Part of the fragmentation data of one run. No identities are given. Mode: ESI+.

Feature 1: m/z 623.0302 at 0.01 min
peaks <- data.frame(mz = c(269.939, 413.970, 415.974, 457.975, 475.992, 477.997, 540.004, 541.004, 558.020, 623.030),
  intensity = c(22, 37, 42, 21, 38, 47, 100, 30, 34, 87))

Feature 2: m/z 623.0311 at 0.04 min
peaks <- data.frame(mz = c(289.961, 393.972, 413.983, 414.959, 475.988, 477.987, 540.007, 558.010, 621.428, 623.029),
  intensity = c(22, 22, 35, 18, 20, 26, 80, 17, 16, 100))

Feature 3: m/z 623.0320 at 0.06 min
peaks <- data.frame(mz = c(289.949, 331.951, 413.975, 415.970, 455.987, 477.987, 540.004, 541.008, 558.011, 623.031),
  intensity = c(30, 36, 35, 26, 29, 31, 94, 29, 54, 100))

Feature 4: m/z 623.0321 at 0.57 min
peaks <- data.frame(mz = c(333.952, 393.968, 415.976, 455.997, 475.994, 477.988, 540.007, 541.012, 558.016, 623.032),
  intensity = c(22, 48, 24, 23, 25, 32, 100, 23, 53, 69))

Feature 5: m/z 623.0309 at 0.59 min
peaks <- data.frame(mz = c(351.964, 393.975, 415.967, 455.990, 475.993, 477.988, 540.008, 541.009, 558.009, 623.030),
  intensity = c(18, 20, 23, 17, 21, 28, 77, 25, 31, 100))

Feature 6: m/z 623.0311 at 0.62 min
peaks <- data.frame(mz = c(245.929, 287.951, 393.968, 413.976, 415.975, 475.997, 477.990, 540.005, 558.008, 623.030),
  intensity = c(15, 19, 14, 20, 19, 18, 52, 83, 23, 100))

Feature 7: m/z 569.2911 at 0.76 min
peaks <- data.frame(mz = c(112.052, 127.087, 135.030, 152.057, 155.082, 171.077, 189.085, 247.111, 286.140, 569.289),
  intensity = c(13, 14, 13, 100, 17, 24, 27, 14, 34, 18))

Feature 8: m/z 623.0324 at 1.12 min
peaks <- data.frame(mz = c(289.943, 331.958, 351.957, 411.980, 455.987, 475.996, 477.987, 540.006, 558.015, 623.032),
  intensity = c(49, 73, 46, 33, 37, 30, 70, 75, 30, 100))

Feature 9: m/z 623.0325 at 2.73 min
peaks <- data.frame(mz = c(112.054, 351.968, 354.944, 415.977, 475.991, 477.987, 540.005, 541.000, 558.017, 623.028),
  intensity = c(36, 34, 28, 59, 23, 39, 85, 22, 34, 100))

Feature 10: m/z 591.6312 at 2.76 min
peaks <- data.frame(mz = c(112.051, 136.063, 152.068, 189.087, 216.087, 217.090, 218.172, 232.087, 448.167, 492.070),
  intensity = c(26, 100, 13, 14, 22, 13, 20, 15, 13, 14))

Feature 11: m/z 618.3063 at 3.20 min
peaks <- data.frame(mz = c(60.925, 197.125, 291.941, 313.227, 413.984, 415.975, 476.004, 524.144, 540.002, 558.019),
  intensity = c(75, 53, 56, 53, 83, 54, 100, 56, 98, 90))

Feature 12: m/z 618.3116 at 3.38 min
peaks <- data.frame(mz = c(122.095, 181.099, 246.146, 274.932, 393.969, 455.988, 477.987, 540.007, 551.134, 558.012),
  intensity = c(46, 43, 43, 43, 43, 45, 73, 100, 43, 92))

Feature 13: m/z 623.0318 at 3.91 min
peaks <- data.frame(mz = c(351.959, 455.987, 457.978, 476.005, 476.988, 477.987, 540.006, 540.999, 558.020, 623.028),
  intensity = c(21, 26, 41, 32, 30, 67, 69, 22, 29, 100))

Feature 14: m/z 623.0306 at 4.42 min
peaks <- data.frame(mz = c(291.938, 351.958, 393.974, 413.979, 475.994, 477.990, 540.006, 541.013, 558.015, 623.035),
  intensity = c(23, 29, 22, 23, 29, 34, 86, 29, 49, 100))

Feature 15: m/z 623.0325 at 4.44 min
peaks <- data.frame(mz = c(167.047, 204.969, 334.942, 393.968, 413.977, 477.992, 478.996, 540.005, 558.012, 623.029),
  intensity = c(15, 16, 19, 20, 26, 36, 15, 100, 29, 65))

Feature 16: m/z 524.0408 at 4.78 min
peaks <- data.frame(mz = c(233.071, 234.075, 293.096, 301.064, 319.065, 361.080, 362.085, 389.077, 390.079, 407.092),
  intensity = c(38, 15, 25, 38, 13, 18, 30, 100, 32, 36))

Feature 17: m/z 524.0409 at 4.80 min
peaks <- data.frame(mz = c(233.073, 237.034, 245.074, 251.085, 293.091, 329.051, 361.083, 389.077, 390.078, 407.083),
  intensity = c(41, 21, 22, 18, 43, 22, 31, 100, 26, 40))

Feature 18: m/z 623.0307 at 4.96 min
peaks <- data.frame(mz = c(204.972, 329.962, 351.959, 393.975, 455.986, 475.995, 477.986, 540.005, 558.013, 623.034),
  intensity = c(26, 31, 26, 31, 18, 33, 43, 100, 51, 90))

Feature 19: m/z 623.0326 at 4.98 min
peaks <- data.frame(mz = c(185.954, 269.997, 393.968, 413.240, 476.001, 477.991, 540.004, 541.011, 558.019, 623.029),
  intensity = c(20, 32, 48, 21, 33, 36, 67, 25, 50, 100))

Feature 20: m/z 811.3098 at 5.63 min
peaks <- data.frame(mz = c(255.832, 307.104, 409.164, 410.163, 411.164, 425.135, 426.138, 426.211, 427.142, 680.041),
  intensity = c(3, 3, 17, 3, 4, 100, 16, 4, 3, 3))

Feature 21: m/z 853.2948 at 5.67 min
peaks <- data.frame(mz = c(105.072, 264.240, 352.083, 400.056, 409.162, 409.211, 410.162, 411.168, 444.144, 467.125),
  intensity = c(8, 9, 10, 9, 100, 10, 35, 22, 12, 13))

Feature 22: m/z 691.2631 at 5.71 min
peaks <- data.frame(mz = c(171.136, 299.075, 409.161, 410.163, 411.163, 413.288, 514.134, 523.093, 552.506, 552.567),
  intensity = c(10, 13, 100, 41, 14, 13, 10, 12, 10, 10))

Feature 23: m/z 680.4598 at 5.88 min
peaks <- data.frame(mz = c(195.010, 195.955, 229.042, 266.863, 350.809, 431.141, 440.207, 454.340, 538.877, 680.462),
  intensity = c(16, 19, 17, 16, 21, 21, 20, 16, 16, 100))

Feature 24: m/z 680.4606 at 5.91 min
peaks <- data.frame(mz = c(104.102, 204.994, 267.006, 308.754, 373.231, 409.165, 456.321, 520.029, 642.000, 680.462),
  intensity = c(32, 31, 31, 34, 33, 55, 34, 32, 34, 100))

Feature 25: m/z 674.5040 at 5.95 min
peaks <- data.frame(mz = c(135.009, 173.021, 279.057, 317.209, 337.230, 341.208, 342.210, 357.205, 359.217, 360.220),
  intensity = c(10, 10, 11, 18, 12, 89, 28, 17, 100, 22))

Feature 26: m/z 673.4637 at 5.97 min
peaks <- data.frame(mz = c(173.087, 175.135, 306.168, 341.206, 342.205, 343.001, 359.219, 359.262, 360.222, 403.184),
  intensity = c(11, 12, 11, 100, 29, 14, 62, 16, 22, 11))

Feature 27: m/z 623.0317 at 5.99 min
peaks <- data.frame(mz = c(269.942, 333.950, 337.238, 393.989, 415.981, 453.108, 455.984, 477.986, 540.006, 623.033),
  intensity = c(34, 24, 24, 30, 25, 26, 36, 32, 100, 95))

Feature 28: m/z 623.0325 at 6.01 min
peaks <- data.frame(mz = c(206.971, 258.724, 333.950, 395.402, 415.970, 477.988, 540.008, 541.011, 558.017, 623.031),
  intensity = c(20, 20, 26, 21, 31, 51, 96, 32, 24, 100))

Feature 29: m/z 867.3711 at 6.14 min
peaks <- data.frame(mz = c(422.292, 437.195, 438.192, 440.228, 453.167, 454.171, 454.229, 455.170, 510.239, 738.930),
  intensity = c(5, 20, 11, 5, 100, 48, 6, 9, 6, 5))

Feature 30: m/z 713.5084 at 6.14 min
peaks <- data.frame(mz = c(117.093, 131.002, 187.130, 282.279, 299.304, 300.311, 301.318, 437.196, 438.194, 453.654),
  intensity = c(10, 12, 12, 22, 100, 34, 12, 35, 10, 12))

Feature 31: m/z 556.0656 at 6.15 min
peaks <- data.frame(mz = c(191.082, 301.067, 318.064, 319.068, 361.081, 362.089, 421.103, 422.104, 437.197, 438.194),
  intensity = c(16, 13, 16, 13, 29, 13, 100, 22, 19, 10))

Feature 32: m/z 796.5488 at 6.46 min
peaks <- data.frame(mz = c(117.093, 224.126, 383.174, 425.410, 437.184, 510.845, 598.224, 651.905, 695.597, 796.544),
  intensity = c(38, 42, 42, 37, 36, 41, 35, 42, 35, 100))

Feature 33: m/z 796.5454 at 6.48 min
peaks <- data.frame(mz = c(254.816, 363.749, 424.255, 511.272, 559.048, 646.208, 655.193, 742.992, 793.100, 796.549),
  intensity = c(28, 31, 37, 36, 37, 34, 32, 31, 31, 100))

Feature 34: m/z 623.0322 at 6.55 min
peaks <- data.frame(mz = c(283.018, 294.978, 329.244, 415.968, 455.994, 477.990, 540.010, 558.020, 559.015, 623.031),
  intensity = c(38, 22, 21, 25, 23, 23, 65, 45, 23, 100))

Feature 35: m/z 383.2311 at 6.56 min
peaks <- data.frame(mz = c(131.007, 146.095, 162.054, 184.075, 197.073, 198.071, 207.091, 211.086, 212.096, 213.098),
  intensity = c(17, 22, 13, 18, 61, 30, 13, 23, 100, 39))

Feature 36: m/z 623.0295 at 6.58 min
peaks <- data.frame(mz = c(184.005, 300.283, 308.967, 393.970, 453.201, 455.990, 475.992, 540.008, 558.014, 623.037),
  intensity = c(20, 21, 21, 33, 20, 37, 35, 60, 50, 100))

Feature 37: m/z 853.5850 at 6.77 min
peaks <- data.frame(mz = c(119.098, 173.134, 234.184, 283.033, 368.259, 459.124, 585.231, 585.380, 807.993, 853.585),
  intensity = c(11, 11, 10, 10, 9, 9, 10, 9, 11, 100))

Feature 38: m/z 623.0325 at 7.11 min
peaks <- data.frame(mz = c(245.943, 316.946, 330.041, 455.987, 475.996, 477.993, 540.006, 541.025, 558.015, 623.034),
  intensity = c(26, 23, 25, 36, 38, 69, 85, 24, 22, 100))

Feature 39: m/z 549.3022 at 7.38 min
peaks <- data.frame(mz = c(104.993, 161.026, 196.061, 203.132, 215.097, 233.112, 248.243, 377.789, 379.171, 380.173),
  intensity = c(11, 10, 8, 8, 8, 16, 8, 7, 100, 21))

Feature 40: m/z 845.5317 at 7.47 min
peaks <- data.frame(mz = c(184.072, 328.224, 336.096, 351.148, 379.169, 380.177, 549.299, 550.306, 551.305, 624.096),
  intensity = c(50, 11, 14, 14, 27, 16, 100, 22, 14, 11))

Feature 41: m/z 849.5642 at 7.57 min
peaks <- data.frame(mz = c(64.902, 345.088, 379.170, 379.227, 380.172, 549.299, 550.304, 551.313, 565.274, 575.553),
  intensity = c(6, 6, 42, 9, 15, 100, 19, 7, 6, 6))

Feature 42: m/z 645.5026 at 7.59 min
peaks <- data.frame(mz = c(163.965, 264.265, 319.222, 343.222, 344.214, 345.237, 346.242, 346.270, 347.245, 347.740),
  intensity = c(3, 2, 3, 4, 2, 100, 20, 12, 5, 3))

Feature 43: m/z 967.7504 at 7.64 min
peaks <- data.frame(mz = c(345.242, 539.150, 603.238, 663.465, 665.461, 667.486, 668.491, 669.491, 669.570, 868.712),
  intensity = c(30, 10, 11, 45, 14, 100, 61, 14, 11, 11))

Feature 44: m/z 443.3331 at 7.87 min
peaks <- data.frame(mz = c(81.070, 216.072, 283.258, 283.280, 284.268, 307.094, 343.218, 399.246, 409.149, 443.334),
  intensity = c(16, 15, 13, 14, 21, 13, 19, 14, 12, 100))

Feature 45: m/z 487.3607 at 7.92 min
peaks <- data.frame(mz = c(103.042, 175.148, 190.026, 227.028, 247.051, 253.039, 278.138, 431.269, 445.209, 487.360),
  intensity = c(10, 12, 16, 11, 11, 10, 12, 10, 9, 100))

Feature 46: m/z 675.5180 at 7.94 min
peaks <- data.frame(mz = c(126.056, 162.039, 195.933, 317.207, 321.240, 321.289, 322.244, 362.280, 377.265, 378.275),
  intensity = c(4, 5, 4, 4, 100, 7, 18, 5, 27, 8))

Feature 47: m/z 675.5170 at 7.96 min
peaks <- data.frame(mz = c(231.213, 237.221, 269.155, 313.272, 319.226, 321.240, 322.245, 371.907, 377.266, 378.274),
  intensity = c(6, 5, 6, 6, 7, 100, 18, 6, 25, 6))

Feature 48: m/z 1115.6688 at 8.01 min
peaks <- data.frame(mz = c(189.079, 569.325, 569.411, 570.331, 576.421, 591.320, 592.345, 646.976, 716.545, 759.242),
  intensity = c(15, 100, 14, 53, 13, 11, 12, 12, 12, 12))

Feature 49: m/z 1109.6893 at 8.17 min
peaks <- data.frame(mz = c(104.106, 370.391, 379.174, 393.322, 577.223, 577.327, 578.327, 578.405, 579.340, 651.261),
  intensity = c(8, 8, 10, 8, 11, 100, 28, 11, 12, 8))

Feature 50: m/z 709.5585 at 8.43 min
peaks <- data.frame(mz = c(127.006, 184.072, 185.078, 189.071, 353.267, 354.272, 355.273, 378.336, 379.281, 380.288),
  intensity = c(8, 15, 15, 8, 63, 22, 19, 14, 100, 26))

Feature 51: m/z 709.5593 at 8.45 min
peaks <- data.frame(mz = c(145.086, 184.074, 353.267, 353.338, 354.271, 377.309, 379.283, 380.286, 381.286, 502.358),
  intensity = c(5, 6, 100, 4, 31, 5, 100, 26, 6, 4))

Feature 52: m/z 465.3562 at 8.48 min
peaks <- data.frame(mz = c(89.061, 131.084, 167.073, 167.968, 192.098, 311.295, 339.161, 368.350, 462.329, 465.356),
  intensity = c(14, 13, 25, 15, 13, 42, 13, 28, 15, 100))

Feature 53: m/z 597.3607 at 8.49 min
peaks <- data.frame(mz = c(89.056, 151.038, 211.130, 229.069, 399.197, 400.205, 409.293, 410.290, 428.254, 597.364),
  intensity = c(12, 11, 14, 14, 35, 12, 12, 17, 16, 100))

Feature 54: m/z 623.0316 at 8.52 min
peaks <- data.frame(mz = c(102.061, 264.269, 291.947, 393.971, 455.986, 471.015, 477.986, 540.001, 563.338, 623.033),
  intensity = c(28, 100, 34, 27, 68, 29, 67, 56, 32, 66))

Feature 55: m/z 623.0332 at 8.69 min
peaks <- data.frame(mz = c(237.151, 245.934, 295.118, 457.997, 477.990, 540.006, 540.991, 576.527, 621.455, 623.033),
  intensity = c(30, 22, 20, 24, 34, 49, 31, 22, 20, 100))

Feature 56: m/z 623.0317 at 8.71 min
peaks <- data.frame(mz = c(138.139, 153.009, 184.067, 264.269, 313.122, 353.279, 540.004, 604.615, 619.411, 623.036),
  intensity = c(20, 25, 24, 52, 24, 19, 24, 24, 19, 100))

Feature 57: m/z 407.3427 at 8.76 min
peaks <- data.frame(mz = c(98.984, 131.868, 156.993, 182.080, 183.091, 184.075, 195.090, 226.142, 265.276, 407.343),
  intensity = c(13, 15, 14, 21, 14, 35, 14, 16, 20, 100))

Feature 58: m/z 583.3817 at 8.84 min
peaks <- data.frame(mz = c(164.937, 187.057, 239.165, 283.266, 313.212, 385.221, 397.372, 437.320, 438.324, 583.380),
  intensity = c(15, 19, 35, 22, 19, 61, 15, 47, 26, 100))

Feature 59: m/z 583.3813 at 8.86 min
peaks <- data.frame(mz = c(144.075, 239.165, 264.271, 283.263, 385.220, 386.225, 397.371, 413.243, 437.323, 583.380),
  intensity = c(11, 52, 14, 24, 29, 22, 12, 12, 29, 100))

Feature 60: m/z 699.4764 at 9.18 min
peaks <- data.frame(mz = c(117.100, 184.076, 221.145, 225.076, 343.189, 381.293, 561.497, 562.492, 584.953, 662.460),
  intensity = c(16, 100, 12, 12, 13, 14, 12, 14, 16, 16))

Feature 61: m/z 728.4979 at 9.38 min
peaks <- data.frame(mz = c(117.092, 175.131, 184.075, 186.125, 227.240, 589.521, 685.437, 686.443, 688.436, 725.515),
  intensity = c(28, 24, 100, 34, 23, 35, 78, 48, 24, 27))

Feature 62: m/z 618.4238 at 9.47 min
peaks <- data.frame(mz = c(117.092, 175.132, 185.120, 260.164, 307.292, 604.605, 605.607, 615.452, 615.580, 616.589),
  intensity = c(42, 55, 39, 92, 41, 44, 36, 52, 100, 42))

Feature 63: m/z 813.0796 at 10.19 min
peaks <- data.frame(mz = c(117.069, 117.093, 175.133, 184.074, 186.125, 215.146, 233.177, 244.169, 634.609, 796.659),
  intensity = c(19, 35, 47, 100, 38, 27, 24, 27, 40, 43))

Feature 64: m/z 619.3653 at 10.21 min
peaks <- data.frame(mz = c(264.270, 265.269, 290.926, 393.981, 450.552, 540.007, 558.012, 616.591, 617.500, 619.368),
  intensity = c(100, 30, 25, 34, 23, 99, 30, 39, 28, 88))

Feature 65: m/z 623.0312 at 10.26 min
peaks <- data.frame(mz = c(252.269, 264.268, 265.271, 282.277, 331.953, 455.999, 477.987, 540.004, 621.507, 623.030),
  intensity = c(24, 100, 37, 15, 18, 15, 18, 24, 15, 63))

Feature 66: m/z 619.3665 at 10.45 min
peaks <- data.frame(mz = c(252.273, 264.268, 328.054, 434.976, 477.989, 540.005, 617.389, 617.510, 617.569, 619.366),
  intensity = c(28, 70, 27, 27, 38, 49, 45, 48, 37, 100))

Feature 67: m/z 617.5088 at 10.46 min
peaks <- data.frame(mz = c(87.045, 211.153, 258.094, 264.265, 389.990, 558.014, 559.512, 615.462, 615.573, 617.511),
  intensity = c(47, 47, 53, 47, 44, 48, 49, 59, 68, 100))

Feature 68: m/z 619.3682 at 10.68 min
peaks <- data.frame(mz = c(95.090, 167.078, 191.957, 264.270, 265.269, 477.984, 494.989, 540.003, 573.355, 619.369),
  intensity = c(27, 29, 29, 52, 27, 61, 43, 39, 30, 100))

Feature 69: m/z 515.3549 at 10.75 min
peaks <- data.frame(mz = c(121.060, 226.887, 250.754, 256.265, 280.297, 284.268, 336.804, 481.308, 487.183, 515.355),
  intensity = c(15, 19, 17, 22, 18, 23, 17, 16, 15, 100))

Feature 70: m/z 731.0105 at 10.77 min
peaks <- data.frame(mz = c(86.101, 99.084, 184.073, 206.143, 294.213, 589.521, 590.517, 591.537, 592.536, 727.506),
  intensity = c(24, 21, 100, 32, 24, 70, 49, 33, 24, 25))

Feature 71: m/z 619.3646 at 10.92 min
peaks <- data.frame(mz = c(264.269, 313.185, 318.242, 353.958, 455.992, 540.009, 553.387, 617.499, 617.551, 619.364),
  intensity = c(35, 48, 18, 21, 16, 25, 37, 19, 19, 100))

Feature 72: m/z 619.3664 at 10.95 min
peaks <- data.frame(mz = c(149.090, 190.901, 233.027, 313.179, 348.219, 540.008, 553.387, 558.017, 573.353, 619.369),
  intensity = c(21, 22, 20, 56, 20, 33, 29, 24, 23, 100))

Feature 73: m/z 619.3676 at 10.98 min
peaks <- data.frame(mz = c(139.868, 184.969, 197.989, 242.291, 264.271, 331.951, 415.982, 540.006, 559.509, 619.364),
  intensity = c(20, 18, 21, 25, 42, 20, 24, 32, 28, 100))

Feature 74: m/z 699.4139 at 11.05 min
peaks <- data.frame(mz = c(164.011, 165.161, 184.073, 252.302, 264.265, 282.279, 582.373, 643.524, 644.531, 699.412),
  intensity = c(6, 6, 14, 6, 8, 6, 6, 9, 6, 100))

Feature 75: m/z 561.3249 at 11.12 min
peaks <- data.frame(mz = c(282.279, 310.305, 325.323, 329.182, 347.195, 403.842, 522.865, 559.384, 559.513, 561.322),
  intensity = c(26, 22, 12, 15, 12, 12, 13, 34, 100, 67))

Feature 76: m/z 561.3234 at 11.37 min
peaks <- data.frame(mz = c(172.035, 242.278, 309.328, 310.309, 327.336, 515.312, 516.319, 559.378, 559.510, 561.325),
  intensity = c(12, 12, 24, 19, 16, 20, 24, 100, 45, 47))

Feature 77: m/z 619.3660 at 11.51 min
peaks <- data.frame(mz = c(99.083, 195.171, 216.011, 242.294, 264.271, 351.957, 558.002, 575.348, 575.381, 619.366),
  intensity = c(20, 17, 20, 19, 25, 18, 19, 18, 17, 100))

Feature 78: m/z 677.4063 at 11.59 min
peaks <- data.frame(mz = c(93.067, 233.145, 293.181, 310.331, 491.324, 567.327, 618.199, 631.401, 674.672, 677.406),
  intensity = c(13, 11, 12, 11, 11, 22, 13, 12, 12, 100))

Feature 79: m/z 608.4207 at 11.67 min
peaks <- data.frame(mz = c(147.121, 198.971, 218.927, 219.142, 237.221, 283.260, 299.295, 440.207, 605.451, 608.418),
  intensity = c(8, 9, 7, 6, 7, 8, 6, 7, 7, 100))

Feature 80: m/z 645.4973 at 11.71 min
peaks <- data.frame(mz = c(95.082, 319.232, 371.155, 371.217, 447.417, 530.371, 557.337, 587.558, 608.418, 609.434),
  intensity = c(12, 11, 10, 13, 10, 11, 11, 10, 100, 11))

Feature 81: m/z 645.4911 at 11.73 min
peaks <- data.frame(mz = c(235.817, 338.951, 378.335, 458.994, 474.285, 586.508, 597.468, 605.008, 608.417, 609.429),
  intensity = c(6, 6, 10, 7, 7, 6, 9, 6, 100, 13))

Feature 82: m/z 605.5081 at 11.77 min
peaks <- data.frame(mz = c(101.064, 193.165, 291.977, 323.312, 324.285, 473.351, 475.352, 523.097, 603.407, 605.507),
  intensity = c(34, 34, 36, 33, 30, 30, 33, 30, 100, 98))

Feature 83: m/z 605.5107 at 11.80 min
peaks <- data.frame(mz = c(185.155, 323.250, 352.150, 355.358, 452.372, 558.409, 602.511, 603.408, 603.487, 605.512),
  intensity = c(25, 24, 26, 27, 24, 24, 26, 100, 27, 83))

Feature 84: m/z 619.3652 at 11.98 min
peaks <- data.frame(mz = c(107.082, 264.255, 287.946, 364.286, 393.975, 475.971, 490.694, 599.701, 615.571, 619.363),
  intensity = c(11, 10, 11, 12, 10, 11, 10, 13, 11, 100))

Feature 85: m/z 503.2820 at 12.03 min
peaks <- data.frame(mz = c(82.987, 295.182, 313.029, 357.256, 443.134, 457.281, 458.280, 501.338, 501.524, 503.282),
  intensity = c(9, 10, 11, 9, 12, 15, 10, 20, 9, 100))

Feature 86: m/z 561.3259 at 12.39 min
peaks <- data.frame(mz = c(282.293, 310.308, 498.467, 510.338, 514.712, 516.323, 558.466, 559.387, 559.515, 561.325),
  intensity = c(13, 14, 12, 12, 16, 14, 13, 61, 26, 100))

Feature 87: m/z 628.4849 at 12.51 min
peaks <- data.frame(mz = c(320.241, 349.245, 426.303, 483.223, 560.500, 560.571, 561.502, 562.526, 625.630, 626.675),
  intensity = c(7, 8, 7, 8, 100, 7, 57, 13, 13, 7))

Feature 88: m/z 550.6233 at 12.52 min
peaks <- data.frame(mz = c(133.085, 227.122, 242.285, 264.273, 283.229, 287.975, 369.353, 478.050, 485.007, 550.627),
  intensity = c(10, 10, 11, 11, 9, 11, 10, 10, 10, 100))

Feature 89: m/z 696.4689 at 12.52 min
peaks <- data.frame(mz = c(218.923, 311.290, 355.083, 479.233, 539.587, 554.397, 560.501, 561.498, 562.514, 694.626),
  intensity = c(13, 20, 12, 12, 14, 13, 100, 36, 16, 17))

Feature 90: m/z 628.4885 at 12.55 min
peaks <- data.frame(mz = c(189.019, 197.164, 517.624, 527.270, 560.501, 560.595, 561.504, 562.509, 562.786, 581.500),
  intensity = c(4, 3, 4, 3, 100, 3, 42, 14, 4, 3))

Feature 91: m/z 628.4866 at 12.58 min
peaks <- data.frame(mz = c(116.067, 166.097, 209.190, 266.999, 351.352, 457.272, 531.692, 560.503, 561.502, 562.510),
  intensity = c(5, 5, 4, 4, 5, 5, 4, 100, 41, 11))

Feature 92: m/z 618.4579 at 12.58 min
peaks <- data.frame(mz = c(80.949, 137.091, 282.283, 558.055, 560.500, 561.500, 562.524, 573.361, 615.340, 615.577),
  intensity = c(12, 9, 9, 11, 100, 51, 15, 14, 10, 15))

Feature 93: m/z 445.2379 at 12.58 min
peaks <- data.frame(mz = c(95.086, 299.136, 341.186, 353.326, 362.354, 383.099, 384.119, 399.229, 443.185, 445.239),
  intensity = c(11, 13, 19, 12, 13, 12, 14, 16, 12, 100))

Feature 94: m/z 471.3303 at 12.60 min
peaks <- data.frame(mz = c(107.972, 128.960, 135.127, 149.128, 190.871, 263.155, 301.120, 433.310, 469.380, 471.330),
  intensity = c(16, 13, 17, 13, 13, 12, 14, 13, 17, 100))

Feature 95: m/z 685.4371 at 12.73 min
peaks <- data.frame(mz = c(169.013, 177.156, 336.362, 340.399, 397.242, 407.337, 446.099, 537.406, 683.594, 685.433),
  intensity = c(16, 14, 15, 13, 13, 15, 15, 18, 13, 100))

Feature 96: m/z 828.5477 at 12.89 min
peaks <- data.frame(mz = c(114.092, 147.000, 148.084, 165.114, 166.098, 167.098, 264.272, 331.235, 686.417, 760.471),
  intensity = c(14, 13, 14, 25, 100, 25, 17, 14, 14, 16))

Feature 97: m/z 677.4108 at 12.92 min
peaks <- data.frame(mz = c(439.206, 495.268, 496.271, 551.330, 552.336, 607.395, 608.395, 663.458, 664.459, 677.411),
  intensity = c(10, 73, 19, 100, 23, 86, 25, 37, 21, 8))

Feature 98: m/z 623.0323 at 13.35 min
peaks <- data.frame(mz = c(267.940, 287.955, 291.007, 331.003, 340.355, 393.977, 475.539, 478.988, 540.008, 623.029),
  intensity = c(33, 33, 31, 30, 30, 34, 30, 35, 100, 69))

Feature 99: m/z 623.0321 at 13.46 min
peaks <- data.frame(mz = c(289.943, 331.957, 393.972, 413.975, 457.991, 477.988, 540.006, 541.011, 558.014, 623.032),
  intensity = c(18, 30, 22, 19, 18, 37, 60, 20, 22, 100))

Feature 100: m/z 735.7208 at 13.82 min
peaks <- data.frame(mz = c(115.037, 166.056, 250.937, 311.245, 582.200, 612.332, 644.011, 644.414, 645.013, 648.361),
  intensity = c(15, 12, 13, 15, 18, 12, 100, 11, 29, 13))

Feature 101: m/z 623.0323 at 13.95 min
peaks <- data.frame(mz = c(393.971, 413.971, 415.972, 475.993, 477.985, 540.002, 541.013, 558.020, 559.018, 623.034),
  intensity = c(16, 18, 16, 20, 14, 100, 15, 47, 14, 60))

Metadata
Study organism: Homo sapiens
Instrument: maXis
Preparation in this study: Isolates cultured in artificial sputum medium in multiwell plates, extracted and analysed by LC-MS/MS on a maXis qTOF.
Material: culture
Medium: artificial sputum medium
Data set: CF Strains ASM Media
